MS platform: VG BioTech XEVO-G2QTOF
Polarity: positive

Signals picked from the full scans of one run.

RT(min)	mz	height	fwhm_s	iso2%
5.02	567.233	1.2e3	2	-
5.02	646.355	9.5e2	2	-
5.02	636.294	9.1e2	2	-
5.02	771.399	7.6e2	2	-
5.02	845.294	7.0e2	1	-
5.02	723.348	7.8e2	1	-
5.02	591.277	6.2e2	1	-
5.02	756.333	1.5e3	2	-
5.02	627.299	1.3e3	1	-
5.02	1274.613	7.3e2	1	-
5.02	721.336	1.2e3	3	-
5.02	409.129	7.6e2	1	-
5.02	299.167	6.1e2	2	-
5.02	1029.485	1.7e3	3	-
5.02	567.239	1.5e3	1	-
5.02	806.469	1.1e3	2	-
5.02	636.309	8.5e2	2	-
5.03	844.304	1.7e3	2	-
5.03	1126.542	7.7e2	1	-
5.03	285.633	7.1e2	1	-
5.03	574.286	6.9e2	3	-
5.03	457.293	1.7e3	3	-
5.03	826.433	1.3e3	1	-
5.03	221.190	9.1e2	4	-
5.03	783.382	5.8e2	2	-
5.03	1011.483	1.0e3	2	-
5.03	723.357	8.1e2	2	-
5.03	211.171	6.1e2	1	-
5.03	807.425	8.4e2	1	-
5.03	1126.525	7.6e2	1	-
5.03	572.268	7.2e2	2	60
5.03	723.368	6.3e2	1	-
5.04	409.138	7.0e2	1	-
5.04	439.284	1.1e3	4	-
5.04	391.121	8.5e2	2	-
5.04	203.177	7.8e2	1	-
5.04	459.230	6.7e2	0	-
5.04	219.175	6.7e2	2	-
5.04	305.247	6.0e2	2	-
5.04	735.304	5.8e2	1	-
5.04	339.113	5.8e2	1	-
5.04	285.219	7.9e2	1	-
5.04	735.317	6.1e2	3	-
5.05	756.339	8.9e2	1	-
5.05	591.271	8.5e2	1	-
5.05	1110.530	6.8e2	1	-
5.05	1012.485	6.2e2	2	-
5.05	201.164	1.2e3	4	-
5.05	121.102	6.1e2	5	-
5.05	251.176	6.9e2	1	-
5.05	541.210	5.9e2	3	-
5.05	344.149	1.1e3	3	-
5.05	844.287	6.2e2	1	-
5.05	149.132	1.5e3	3	-
5.06	453.261	8.8e2	1	-
5.06	551.229	9.3e2	3	-
5.06	807.457	6.0e2	1	-
5.06	285.222	1.0e3	2	-
5.06	552.233	7.3e2	1	-
5.06	816.293	7.1e2	3	-
5.06	534.226	1.5e3	3	-
5.06	739.333	1.1e3	1	-
5.06	405.193	6.4e2	1	-
5.06	460.312	2.1e3	3	-
5.06	253.197	6.9e2	1	-
5.07	1246.650	8.4e2	1	45
5.07	721.348	6.7e2	1	-
5.07	1246.670	5.9e2	1	64
5.07	314.139	2.0e3	2	-
5.07	621.367	1.4e3	3	-
5.07	639.373	9.0e2	2	-
5.07	424.293	1.9e3	1	-
5.07	606.275	1.6e3	2	-
5.07	303.232	1.1e3	4	-
5.07	285.218	9.9e2	2	-
5.07	406.280	8.4e2	1	-
5.08	652.241	9.7e2	3	-
5.08	253.191	8.4e2	1	-
5.08	599.222	6.5e2	2	-
5.08	425.301	7.5e2	3	-
5.08	625.275	9.9e2	1	-
5.08	549.204	7.4e2	1	-
5.08	755.325	6.9e2	1	-
5.08	314.137	1.6e3	2	-
5.08	203.175	8.3e2	1	-
5.08	595.309	8.0e2	2	-
5.08	611.299	6.1e2	1	-
5.09	233.191	5.9e2	3	-
5.09	535.239	7.3e2	1	-
5.09	725.373	1.9e3	3	-
5.09	656.271	8.0e2	2	-
5.09	721.338	5.8e2	1	-
5.09	424.291	1.3e3	1	-
5.09	145.101	5.9e2	4	-
5.10	549.216	1.2e3	4	-
5.10	740.353	7.4e2	1	-
5.10	249.148	9.0e2	3	-
5.10	221.189	6.7e2	2	-
5.10	625.278	1.1e3	2	-
5.10	438.196	8.0e2	1	-
5.11	203.179	1.3e3	2	-
5.11	575.280	9.6e2	1	-
5.11	609.285	9.4e2	2	-
5.11	726.387	8.0e2	1	-
5.11	753.318	1.6e3	1	-
5.11	191.143	1.3e3	4	-
5.11	533.213	7.4e2	2	-
5.11	158.961	6.4e2	10	-
5.11	746.276	8.6e2	5	-
5.11	610.300	5.9e2	1	-
5.12	707.364	1.4e3	3	-
5.12	575.289	1.1e3	4	-
5.12	303.230	8.4e2	1	-
5.12	888.358	6.5e2	1	-
5.12	753.339	1.2e3	1	-
5.12	593.286	1.4e3	1	-
5.12	689.353	9.6e2	2	-
5.12	249.153	6.4e2	1	-
5.12	739.356	1.2e3	2	-
5.12	708.370	6.9e2	3	-
5.12	541.200	5.9e2	2	-
5.13	219.174	1.4e3	4	-
5.13	576.294	7.6e2	1	-
5.13	344.150	9.2e2	1	-
5.13	339.107	1.0e3	4	-
5.13	845.305	1.2e3	3	-
5.13	175.148	7.9e2	3	-
5.14	424.293	8.8e2	2	-
5.14	201.163	1.8e3	6	-
5.14	442.304	1.1e3	3	-
5.14	845.295	1.0e3	1	-
5.14	344.146	1.0e3	3	-
5.14	737.330	1.1e3	1	-
5.14	689.363	7.3e2	1	-
5.14	467.242	6.0e2	2	-
5.14	682.252	5.8e2	1	-
5.14	815.296	1.5e3	2	-
5.14	845.321	8.6e2	1	-
5.14	207.064	6.6e2	2	-
5.14	844.287	1.2e3	2	-
5.14	424.288	8.6e2	2	-
5.14	624.271	7.2e2	1	-
5.15	707.372	1.1e3	1	-
5.15	753.325	7.3e2	2	-
5.15	467.234	6.4e2	2	-
5.15	844.301	2.0e3	1	-
5.15	689.347	7.1e2	1	-
5.15	625.270	6.1e2	3	-
5.15	425.305	1.8e3	3	-
5.15	457.295	1.4e3	1	-
5.15	255.210	8.7e2	2	-
5.15	691.371	7.0e2	2	-
5.15	888.364	1.8e3	3	-
5.15	365.142	1.6e3	3	-
5.15	606.273	6.0e2	2	-
5.15	421.272	7.1e2	3	-
5.16	443.313	7.0e2	2	-
5.16	643.265	6.9e2	1	-
5.16	753.314	6.1e2	2	-
5.17	457.295	1.3e3	2	-
5.17	181.122	7.8e2	3	-
5.17	624.294	6.6e2	2	-
5.17	593.303	5.9e2	1	-
5.17	287.236	6.3e2	6	-
5.17	815.284	6.0e2	2	-
5.17	627.271	9.2e2	2	-
5.17	316.143	7.5e2	1	-
5.17	624.281	9.0e2	1	-
5.17	608.305	7.5e2	1	-
5.17	303.234	6.8e2	2	-
5.18	442.305	6.1e2	4	-
5.18	267.211	6.4e2	2	-
5.18	437.264	7.0e2	2	-
5.18	550.221	8.1e2	1	-
5.18	888.374	9.3e2	1	-
5.18	554.259	6.3e2	3	-
5.19	536.238	1.2e3	3	-
5.19	301.216	9.1e2	3	-
5.19	1023.793	6.6e2	2	-
5.19	1023.781	6.6e2	3	-
5.20	577.309	7.2e2	2	-
5.20	1023.528	6.3e2	2	-
5.20	567.228	1.5e3	3	-
5.20	149.131	8.9e2	4	-
5.20	459.308	7.5e2	4	-
5.20	345.243	7.1e2	3	-
5.20	159.116	6.8e2	3	-
5.22	233.190	9.1e2	4	-
5.22	303.230	8.8e2	5	-
5.22	321.242	6.2e2	5	-
5.23	301.214	7.5e2	2	-
5.23	606.275	6.7e2	3	-
5.23	251.200	6.5e2	2	-
5.23	625.260	5.9e2	3	-
5.23	442.300	5.8e2	3	-
5.23	339.108	1.2e3	4	-
5.23	451.249	9.0e2	4	-
5.23	287.229	5.9e2	2	-
5.23	469.255	1.1e3	3	-
5.23	1038.541	6.6e2	1	-
